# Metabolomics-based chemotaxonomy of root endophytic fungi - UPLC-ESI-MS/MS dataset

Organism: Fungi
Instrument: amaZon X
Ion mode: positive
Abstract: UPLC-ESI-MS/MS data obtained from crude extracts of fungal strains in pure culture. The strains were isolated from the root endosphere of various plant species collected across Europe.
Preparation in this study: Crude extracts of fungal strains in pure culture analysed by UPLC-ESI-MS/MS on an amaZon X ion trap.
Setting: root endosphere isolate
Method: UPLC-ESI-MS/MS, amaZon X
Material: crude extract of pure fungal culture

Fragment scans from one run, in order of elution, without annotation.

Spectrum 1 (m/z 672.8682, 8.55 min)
654.3203; 100%
246.9690; 47%
511.1992; 45%
655.3484; 38%
426.0839; 30%
546.1338; 25%
656.3235; 25%
512.2822; 18%
466.1069; 17%
398.0800; 15%
636.2488; 12%
357.0632; 12%
644.3553; 10%
637.3657; 9%
228.9971; 9%
408.0532; 9%
529.1219; 9%
626.2725; 8%
283.0930; 8%
493.2643; 8%
427.0551; 7%
375.0771; 7%
638.2097; 6%
301.1219; 6%
443.1499; 5%
518.1149; 5%
500.1953; 5%
528.1653; 5%

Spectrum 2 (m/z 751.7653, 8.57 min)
733.1439; 100%
733.4412; 77%
734.0463; 33%
734.3777; 22%
537.2285; 13%
339.9892; 8%
622.3746; 7%
735.3902; 7%
538.3291; 6%
735.0716; 5%
623.3281; 4%

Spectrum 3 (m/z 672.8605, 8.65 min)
654.3086; 100%
246.9861; 52%
511.2163; 48%
655.2778; 39%
426.0814; 34%
546.1135; 30%
512.2195; 20%
398.1182; 16%
494.0713; 14%
636.2532; 13%
528.1438; 12%
493.1740; 11%
408.1339; 11%
656.3251; 10%
399.1591; 10%
465.9930; 10%
409.1125; 9%
529.1406; 8%
357.1197; 8%
339.1691; 8%
644.3630; 7%
301.1165; 7%
518.0615; 6%
375.1054; 6%
443.1646; 6%
201.0497; 6%
645.3720; 6%
297.9635; 6%

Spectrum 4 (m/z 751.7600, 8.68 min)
733.4863; 100%
733.0502; 88%
734.1507; 46%
732.2299; 37%
734.3955; 26%
719.1141; 26%
735.1608; 23%
703.2264; 23%
408.0325; 22%
716.2609; 17%
735.3878; 15%
691.4810; 13%
377.1470; 12%
599.2091; 12%
722.2092; 11%
572.2410; 11%
715.9594; 11%
735.7223; 10%
718.3009; 10%
336.9609; 10%
205.9592; 10%
623.2721; 9%
339.9153; 9%
670.8390; 9%
585.9458; 9%
470.0534; 8%
216.1467; 8%
392.9282; 8%

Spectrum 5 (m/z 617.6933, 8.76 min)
600.2750; 100%
261.0852; 41%
599.3150; 28%
231.9884; 23%
317.0610; 23%
601.2709; 21%
386.0578; 21%
471.1429; 14%
602.2119; 11%
282.9631; 10%
453.1158; 9%
582.1600; 8%
213.9727; 8%
335.0852; 7%
472.1561; 5%
387.0414; 5%
262.0311; 4%

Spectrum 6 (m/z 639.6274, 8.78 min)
622.2498; 100%
594.2678; 86%
511.1780; 77%
596.2566; 72%
513.1910; 67%
493.1309; 46%
624.2277; 44%
495.1934; 40%
595.2280; 39%
623.2615; 38%
512.1680; 31%
494.1951; 23%
492.2028; 22%
404.9975; 12%
425.0938; 10%
381.9792; 9%
382.1796; 9%
304.9149; 9%
406.9962; 9%
305.9053; 9%
409.1913; 8%
611.2095; 6%
349.9496; 6%
276.9719; 6%
360.0395; 5%
580.3590; 5%
620.1730; 5%
552.2118; 5%

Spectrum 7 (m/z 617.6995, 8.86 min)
600.2909; 100%
231.9892; 53%
261.1217; 43%
599.2114; 39%
317.0379; 38%
423.0672; 35%
319.0750; 32%
318.1042; 31%
282.8652; 27%
572.1721; 24%
235.0735; 23%
583.2940; 22%
601.0976; 21%
275.0057; 19%
470.9960; 18%
265.8969; 18%
601.3533; 17%
581.2728; 16%
539.4609; 15%
205.1485; 14%
432.7411; 13%
598.3988; 13%
469.1473; 12%
485.8769; 12%
599.3829; 12%
320.0757; 12%
391.0526; 11%
453.0572; 10%

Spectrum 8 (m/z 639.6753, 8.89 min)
622.2731; 100%
511.1883; 64%
594.1976; 58%
623.0978; 56%
493.0909; 52%
624.3074; 34%
596.2280; 33%
580.3276; 27%
595.1890; 25%
426.0595; 24%
494.1070; 23%
344.1208; 22%
293.9922; 21%
620.3267; 18%
488.0548; 16%
303.8341; 15%
536.2096; 15%
440.1469; 14%
621.1629; 14%
554.8346; 13%
528.1790; 13%
513.1459; 13%
404.8737; 13%
291.0843; 12%
380.9904; 12%
551.2354; 12%
610.0054; 12%
311.0530; 12%

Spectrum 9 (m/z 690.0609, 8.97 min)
672.3598; 100%
606.3516; 87%
532.1440; 51%
670.3470; 50%
673.3466; 42%
671.3889; 39%
247.0372; 35%
658.1148; 34%
527.2149; 33%
373.0792; 28%
518.0439; 27%
374.1332; 24%
394.0402; 23%
533.0866; 22%
528.9335; 22%
228.8656; 22%
652.2101; 21%
505.0662; 20%
390.9891; 18%
544.0844; 16%
607.1356; 16%
546.0394; 15%
536.3010; 15%
300.9279; 15%
480.0531; 14%
231.9594; 14%
283.2031; 13%
320.0776; 12%

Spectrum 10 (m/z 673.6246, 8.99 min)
657.3021; 100%
654.2675; 85%
656.2951; 62%
246.9363; 47%
511.1723; 46%
546.1852; 30%
658.2957; 28%
545.2061; 28%
442.1136; 26%
655.3370; 26%
398.0685; 23%
636.2508; 21%
426.0717; 19%
629.3167; 16%
279.8932; 14%
282.9337; 14%
528.1747; 13%
512.1062; 12%
466.0716; 12%
357.0815; 11%
408.1395; 11%
628.2060; 11%
307.9277; 11%
232.0267; 10%
374.0980; 10%
526.1990; 10%
324.9139; 10%
399.0912; 10%

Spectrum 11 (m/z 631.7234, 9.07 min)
614.2715; 100%
275.1217; 39%
613.3336; 38%
615.2659; 35%
232.0176; 26%
400.0816; 26%
485.2184; 18%
331.1421; 16%
349.0905; 15%
596.2822; 12%
282.9639; 11%
595.3307; 9%
334.9887; 9%
467.1514; 9%
318.0860; 8%
214.0054; 8%
377.0140; 8%
372.1499; 8%
276.1669; 7%
300.9756; 7%
486.1522; 6%
382.1198; 6%
478.1284; 5%
450.9778; 5%
597.1789; 5%
313.1757; 5%
215.0354; 5%
401.0844; 5%

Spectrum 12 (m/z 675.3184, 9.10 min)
657.3378; 100%
658.3186; 53%
631.3148; 18%
531.1571; 10%
640.2966; 7%
659.2377; 7%

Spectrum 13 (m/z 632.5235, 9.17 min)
614.2410; 100%
261.0603; 80%
246.9988; 62%
471.1427; 58%
615.2841; 40%
478.2343; 30%
386.1311; 28%
453.1034; 24%
335.0441; 22%
262.0605; 21%
317.0524; 19%
473.1084; 19%
472.0499; 19%
318.0519; 17%
454.0937; 14%
586.3036; 14%
388.1108; 14%
616.2868; 13%
588.3503; 13%
297.9856; 13%
270.0152; 11%
229.0175; 10%
613.2906; 10%
270.8480; 9%
201.0563; 9%
386.9900; 9%
597.2668; 8%
275.1257; 7%

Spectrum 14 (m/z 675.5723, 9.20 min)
657.2806; 100%
658.3478; 80%
656.3348; 35%
659.3463; 25%
624.3116; 12%
533.1160; 12%
405.9626; 11%
514.2912; 11%
632.2399; 10%
467.0205; 9%
380.2940; 9%
591.9364; 9%
515.2258; 8%
385.3655; 8%
638.0593; 7%
321.1155; 7%
493.1471; 7%
660.3220; 6%
454.1184; 6%
639.2383; 6%
442.0246; 6%
623.1487; 5%
232.9203; 5%
563.0219; 5%
376.9280; 5%
577.0221; 5%
320.0529; 5%
214.9908; 5%

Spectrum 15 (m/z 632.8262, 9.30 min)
614.1929; 100%
385.9316; 75%
261.1029; 63%
615.1876; 51%
246.8494; 45%
317.0863; 44%
453.0973; 39%
471.2130; 36%
232.0685; 36%
472.0466; 33%
548.9968; 30%
613.9677; 29%
473.1760; 29%
299.1386; 28%
616.1942; 26%
588.2034; 24%
334.9544; 24%
603.2407; 23%
418.0847; 20%
614.4878; 20%
265.1465; 20%
357.9892; 19%
368.9279; 18%
598.2720; 18%
450.1782; 18%
359.1921; 18%
308.9248; 17%
525.4622; 16%

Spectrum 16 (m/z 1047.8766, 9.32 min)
1029.4275; 100%
631.2288; 82%
632.1830; 75%
575.2454; 52%
1012.2150; 48%
398.1696; 45%
494.0546; 42%
1028.6968; 41%
1030.4968; 40%
1028.3782; 39%
633.3514; 38%
720.5230; 38%
614.3546; 34%
1028.1245; 33%
416.1279; 33%
574.0763; 31%
1000.1219; 29%
683.1791; 29%
1013.5330; 27%
653.2405; 27%
926.7411; 25%
792.3010; 24%
596.1155; 21%
620.5530; 20%
576.3556; 20%
897.2092; 19%
707.4029; 19%
451.8031; 19%

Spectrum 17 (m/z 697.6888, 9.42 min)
652.3341; 100%
569.2582; 77%
680.3167; 62%
653.3384; 50%
551.2720; 45%
679.3383; 34%
570.2904; 30%
681.3453; 21%
550.3226; 16%
552.2562; 16%
634.3637; 13%
669.4418; 13%
654.3851; 10%
662.2919; 10%
571.2498; 10%
349.8896; 8%
483.2051; 8%
533.2410; 7%
404.9951; 7%
582.2604; 6%
507.2224; 6%
610.2880; 6%
527.1989; 6%
305.0098; 6%
635.3367; 6%
438.0834; 5%
466.1190; 5%
465.1293; 5%

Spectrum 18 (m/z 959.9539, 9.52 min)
646.3176; 100%
647.2471; 28%
645.4070; 12%
628.3026; 8%

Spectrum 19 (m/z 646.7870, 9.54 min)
628.2660; 100%
485.1754; 66%
246.9629; 49%
629.2764; 40%
400.1359; 40%
275.0923; 38%
630.3074; 29%
314.1600; 25%
349.1328; 24%
610.3005; 23%
468.0746; 17%
600.2609; 17%
492.2074; 16%
313.1210; 14%
611.3594; 14%
333.0555; 14%
372.1361; 13%
467.0502; 13%
276.2043; 13%
486.0421; 12%
466.0415; 12%
384.0838; 12%
269.9826; 11%
401.0967; 11%
247.9672; 11%
331.1316; 11%
584.3214; 10%
627.1822; 9%

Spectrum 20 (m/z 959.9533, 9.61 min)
645.3553; 100%
646.3311; 66%
647.3345; 19%
628.3226; 7%

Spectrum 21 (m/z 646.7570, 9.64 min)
628.2860; 100%
629.2544; 32%
275.1466; 25%
247.0163; 24%
485.1095; 23%
627.2332; 22%
630.3339; 21%
289.0754; 15%
232.0332; 15%
349.1169; 11%
248.0006; 11%
627.5089; 8%
232.9414; 8%
372.1154; 8%
482.1457; 8%
280.0424; 8%
467.0594; 8%
479.0955; 7%
497.2424; 7%
600.3516; 7%
496.8346; 7%
565.1305; 7%
213.9615; 7%
481.1268; 6%
486.0621; 6%
503.1484; 6%
345.0647; 6%
520.1287; 6%

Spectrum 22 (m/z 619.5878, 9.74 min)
370.1056; 100%
388.0893; 36%
371.1206; 24%
473.1262; 24%
232.0104; 24%
601.2799; 17%
602.3149; 10%
389.0645; 6%
213.9921; 5%
360.0852; 5%

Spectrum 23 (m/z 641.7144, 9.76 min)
624.2909; 100%
596.2704; 95%
513.1725; 93%
495.1928; 47%
514.1786; 32%
597.2672; 31%
625.2592; 27%
382.0796; 22%
494.2098; 17%
496.1602; 12%
409.0504; 11%
598.3145; 9%
407.0454; 8%
325.0109; 8%
391.0956; 7%
623.2625; 6%
383.0290; 6%
515.2516; 5%
427.0906; 5%
428.0835; 5%
279.0189; 5%
307.8883; 4%
388.9557; 4%

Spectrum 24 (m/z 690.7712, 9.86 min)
672.2997; 100%
673.3298; 45%
645.2792; 16%
247.0058; 15%
674.2870; 14%
419.9698; 12%
654.3375; 7%
646.4053; 6%
426.0331; 6%
374.0687; 6%
511.1934; 5%
536.1733; 5%
529.2773; 5%

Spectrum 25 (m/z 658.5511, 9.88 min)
640.2947; 100%
246.9643; 95%
497.1719; 62%
231.9878; 54%
642.3246; 50%
641.3058; 44%
639.2791; 37%
412.0060; 28%
622.1917; 22%
384.1511; 21%
301.1471; 20%
287.0359; 19%
413.1258; 19%
282.9526; 18%
468.0070; 18%
643.3362; 17%
410.0966; 17%
624.3871; 16%
343.0224; 14%
531.1140; 14%
228.9811; 14%
428.0544; 13%
429.0637; 13%
638.6443; 13%
493.1705; 13%
248.0114; 12%
357.1591; 12%
354.9440; 12%

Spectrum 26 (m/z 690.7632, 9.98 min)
672.3362; 100%
659.3519; 28%
654.2444; 25%
645.2780; 21%
673.3776; 21%
303.1141; 18%
674.3300; 17%
376.1234; 15%
511.1767; 14%
655.2911; 10%
671.3890; 9%
529.2172; 8%
659.1413; 8%
246.9997; 8%
591.2635; 8%
373.1321; 7%
530.3016; 7%
375.1078; 7%
646.2618; 7%
428.0492; 7%
671.9352; 6%
656.4620; 5%
420.0118; 5%
426.0962; 5%
518.0731; 5%
397.0943; 5%
515.3341; 5%
380.7092; 5%

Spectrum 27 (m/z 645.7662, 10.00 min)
628.2956; 100%
303.1246; 59%
627.3184; 50%
629.3142; 34%
630.2570; 30%
217.9961; 27%
231.9714; 26%
499.2296; 26%
428.1158; 20%
610.2953; 19%
362.9678; 14%
481.1482; 13%
359.0435; 11%
612.4049; 10%
304.1375; 10%
200.0190; 9%
306.9119; 9%
501.1324; 9%
617.3625; 8%
604.3967; 7%
614.3473; 7%
301.0795; 7%
502.3030; 7%
473.3347; 7%
338.1150; 7%
329.9904; 6%
481.2909; 6%
341.0243; 6%

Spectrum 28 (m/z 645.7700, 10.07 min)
628.2538; 100%
303.0869; 54%
627.3254; 45%
428.0989; 37%
629.3110; 28%
217.9385; 24%
359.1462; 23%
610.3331; 17%
499.1413; 15%
304.1561; 14%
437.0009; 11%
459.0678; 11%
481.1915; 10%
400.0773; 10%
269.0029; 10%
377.1134; 9%
362.9023; 9%
630.3208; 8%
611.2921; 8%
200.9940; 7%
341.0528; 7%
360.0805; 7%
402.1090; 6%
429.0787; 6%
199.9997; 6%
460.0319; 6%
285.1706; 5%
378.1327; 5%

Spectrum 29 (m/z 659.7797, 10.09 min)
642.3047; 100%
303.1346; 48%
643.3246; 41%
641.3883; 31%
231.9848; 22%
428.1485; 21%
513.2134; 17%
359.1348; 16%
377.1204; 14%
304.1551; 11%
283.0243; 10%
624.3260; 7%
514.2368; 6%
495.2005; 6%
378.1581; 6%
410.1431; 6%
644.2855; 5%
400.0879; 5%
232.9985; 5%
214.0221; 5%
429.1789; 5%
625.2971; 4%

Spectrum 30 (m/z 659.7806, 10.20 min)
642.3441; 100%
641.4213; 40%
303.1445; 39%
643.3195; 34%
359.1309; 22%
231.9866; 20%
428.1170; 20%
400.1828; 17%
377.1098; 13%
429.1243; 12%
495.2029; 12%
513.2686; 12%
282.9815; 11%
624.3312; 9%
496.2066; 9%
301.0112; 8%
644.3415; 7%
511.2015; 7%
304.1207; 7%
451.0138; 6%
214.0125; 6%
341.0787; 6%
232.9962; 5%
214.9566; 5%
410.1034; 5%
514.2275; 5%
360.1069; 5%
515.1899; 4%

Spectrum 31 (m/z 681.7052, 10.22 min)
664.3325; 100%
636.3413; 96%
553.2618; 85%
535.2444; 49%
638.3300; 36%
637.3594; 35%
554.2381; 32%
665.3239; 31%
555.2640; 21%
666.3685; 16%
536.2054; 16%
534.2642; 13%
537.2970; 12%
349.9256; 9%
348.9727; 8%
405.0099; 7%
566.3057; 7%
491.3208; 7%
539.2988; 6%
663.3494; 6%
359.9537; 6%
399.1409; 6%
620.3550; 6%
493.2328; 5%
304.9354; 4%
467.1639; 4%
594.2458; 4%
276.9451; 4%

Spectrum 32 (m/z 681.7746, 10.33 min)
664.3305; 100%
636.3630; 100%
553.2512; 85%
535.2762; 53%
638.3270; 39%
637.3360; 39%
665.3283; 38%
554.2808; 28%
555.2997; 25%
666.3578; 23%
536.2527; 17%
539.3160; 14%
404.9830; 13%
534.2714; 13%
537.2725; 12%
594.3717; 8%
305.0143; 8%
377.1705; 8%
359.9973; 8%
406.9645; 7%
348.9279; 7%
661.3642; 6%
491.3334; 6%
359.1852; 6%
566.3528; 6%
467.2204; 6%
663.4191; 6%
349.9420; 5%

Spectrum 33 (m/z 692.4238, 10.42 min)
376.1356; 100%
358.1474; 32%
303.1169; 29%
377.1203; 24%
285.1541; 11%
359.1274; 8%
672.3327; 8%
304.1332; 7%
674.2866; 7%
673.3609; 5%
675.3340; 4%
299.0124; 4%

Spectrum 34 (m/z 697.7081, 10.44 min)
553.2542; 100%
680.3367; 37%
554.2200; 23%
555.1912; 18%
652.3723; 14%
535.2793; 14%
419.9424; 11%
551.3251; 10%
569.3318; 10%
323.9197; 8%
363.9514; 8%
421.0571; 7%
681.2277; 7%
399.0782; 6%
679.3569; 6%
678.3311; 6%
654.4685; 6%
653.2817; 5%
660.5580; 5%
398.0499; 5%
423.0510; 5%
468.1790; 5%
582.2445; 5%
278.9206; 5%
536.3215; 5%
465.1290; 5%
466.2004; 5%
378.1672; 5%

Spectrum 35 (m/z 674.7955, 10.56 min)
656.3282; 100%
246.9845; 63%
303.1451; 61%
513.2183; 55%
428.0896; 43%
377.1440; 34%
657.3480; 30%
520.1989; 22%
495.2590; 22%
359.1246; 21%
638.3127; 20%
628.3506; 15%
630.4578; 14%
514.2051; 13%
341.1342; 12%
429.1320; 12%
400.1518; 11%
304.1458; 11%
247.9994; 11%
410.1189; 11%
298.0286; 11%
658.3281; 10%
515.2228; 9%
466.0018; 9%
270.0089; 8%
496.1623; 8%
378.1548; 8%
521.2260; 7%

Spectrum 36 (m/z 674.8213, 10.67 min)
656.3468; 100%
246.9751; 57%
303.1499; 56%
359.1850; 37%
428.1304; 32%
513.1615; 29%
377.1857; 21%
657.3140; 19%
400.2195; 15%
628.3093; 15%
514.1642; 14%
495.2286; 14%
465.9624; 13%
378.1357; 12%
520.1243; 11%
515.1675; 10%
410.1501; 10%
304.0627; 9%
497.1497; 9%
316.0152; 9%
229.0038; 8%
429.1066; 8%
612.3030; 8%
629.2709; 7%
285.1027; 7%
514.3361; 7%
341.1508; 6%
427.1235; 6%

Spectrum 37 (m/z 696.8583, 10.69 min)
553.2354; 100%
554.2625; 27%
555.2522; 26%
535.2274; 17%
363.8878; 10%
419.9824; 8%
364.9732; 7%
337.9599; 7%
276.9590; 5%
268.9609; 5%
678.4477; 5%
650.3033; 4%

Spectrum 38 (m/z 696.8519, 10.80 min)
553.2640; 100%
554.2614; 43%
555.2745; 15%
535.2227; 13%
419.9468; 11%
581.2816; 8%
363.9555; 8%
678.3162; 6%
422.1129; 5%
679.3687; 5%
364.8724; 5%
537.2455; 5%
650.4143; 4%
552.2974; 4%
365.9485; 4%
338.0028; 4%

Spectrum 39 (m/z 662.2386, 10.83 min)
642.3211; 100%
643.3498; 56%
303.1256; 47%
428.0997; 40%
377.1700; 28%
513.2615; 23%
644.2175; 18%
645.2640; 16%
624.3871; 16%
215.0686; 15%
549.2522; 14%
429.0421; 14%
481.0413; 12%
304.2040; 12%
430.1297; 12%
233.0382; 11%
252.9621; 11%
359.0588; 10%
360.1294; 10%
283.9772; 10%
246.9863; 10%
616.2676; 8%
607.2184; 8%
613.1512; 7%
214.8350; 7%
495.1460; 7%
579.0316; 7%
235.0850; 7%

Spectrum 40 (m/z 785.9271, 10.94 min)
599.3138; 100%
581.2933; 94%
413.0866; 81%
395.1049; 66%
582.2729; 29%
600.2831; 27%
723.4989; 21%
396.1039; 15%
414.0671; 15%
724.5638; 6%
601.3134; 6%
437.1061; 6%
725.4639; 6%
767.4426; 6%
377.1016; 5%
227.0157; 5%
563.2927; 4%

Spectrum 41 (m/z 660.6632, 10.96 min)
517.2104; 100%
336.0269; 52%
549.1879; 35%
518.2169; 32%
641.2667; 15%
642.3522; 13%
449.0662; 12%
339.9677; 8%
499.2379; 8%
386.1213; 7%
217.9934; 7%
614.3350; 7%
643.3005; 5%
432.1522; 5%
441.1434; 5%
421.9748; 5%
519.2639; 4%

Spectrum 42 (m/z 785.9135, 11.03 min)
599.2908; 100%
395.0532; 89%
413.0759; 81%
581.2963; 73%
600.4016; 39%
582.2441; 38%
414.0008; 32%
767.4902; 29%
768.4630; 28%
769.4868; 22%
748.6056; 19%
766.6392; 17%
741.5187; 15%
658.4476; 14%
742.5790; 13%
348.9268; 13%
749.5071; 13%
703.3145; 12%
601.1904; 11%
748.2200; 11%
376.9063; 11%
480.9190; 11%
473.1617; 11%
750.5032; 10%
530.9905; 10%
571.3372; 10%
740.3263; 10%
713.5493; 9%

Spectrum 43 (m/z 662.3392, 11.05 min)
549.1696; 100%
335.9543; 85%
449.0570; 24%
336.9978; 20%
550.2131; 20%
353.9839; 13%
218.0160; 12%
551.2222; 11%
543.2823; 8%
450.0450; 5%

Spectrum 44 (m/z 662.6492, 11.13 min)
549.1791; 100%
336.0074; 89%
543.2646; 49%
449.0607; 37%
550.1648; 29%
337.0115; 20%
218.0309; 11%
544.3231; 10%
450.0049; 8%
354.0251; 7%
551.2107; 6%
236.0251; 5%

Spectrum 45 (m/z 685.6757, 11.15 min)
640.3243; 100%
604.3501; 44%
666.6337; 43%
641.2576; 24%
667.6369; 12%
196.0372; 10%
561.3099; 7%
668.3270; 5%

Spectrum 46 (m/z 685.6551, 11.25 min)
666.6509; 100%
667.5856; 36%
640.3552; 25%
604.3721; 12%
668.3865; 11%
602.3116; 11%
648.5792; 9%
670.3232; 7%
408.0438; 7%
603.2791; 7%
649.6353; 6%
641.2726; 6%
456.0783; 4%
650.2886; 4%

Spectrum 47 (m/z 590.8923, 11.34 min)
479.2921; 100%
589.3567; 42%
480.2518; 40%
572.3488; 10%
478.2090; 8%
338.1583; 8%
420.1720; 7%
282.0101; 7%
313.0404; 6%
506.3343; 6%
351.0181; 6%
481.2790; 6%
434.2256; 5%
312.1235; 5%
322.1664; 5%
574.4122; 5%
320.0748; 4%
573.3309; 4%
571.3351; 4%

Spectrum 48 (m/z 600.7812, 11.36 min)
326.1920; 100%
327.1677; 20%
308.2122; 16%
450.2705; 11%
309.1853; 5%

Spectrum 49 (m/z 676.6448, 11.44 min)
563.2064; 100%
336.0134; 83%
350.0312; 49%
549.1492; 41%
463.1096; 31%
564.1667; 22%
336.9991; 17%
449.0306; 13%
350.9916; 10%
550.2272; 10%
354.0091; 9%
217.9856; 8%
231.9398; 7%
481.1079; 6%
338.0098; 6%
464.0276; 5%
632.2628; 5%
450.0517; 4%

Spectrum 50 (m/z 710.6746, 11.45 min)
553.2678; 100%
554.2113; 36%
535.2386; 13%
555.2109; 12%
433.9455; 10%
378.9201; 9%
377.9518; 9%
692.4222; 7%
682.4250; 4%
435.0132; 4%

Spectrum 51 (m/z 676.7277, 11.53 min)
563.2000; 100%
336.0201; 86%
350.0081; 46%
549.1862; 44%
463.0897; 32%
564.2042; 24%
337.0106; 18%
449.0389; 18%
550.1654; 13%
354.0236; 13%
350.9908; 11%
217.9875; 10%
231.9837; 9%
464.1027; 8%
368.0529; 5%
597.1755; 4%
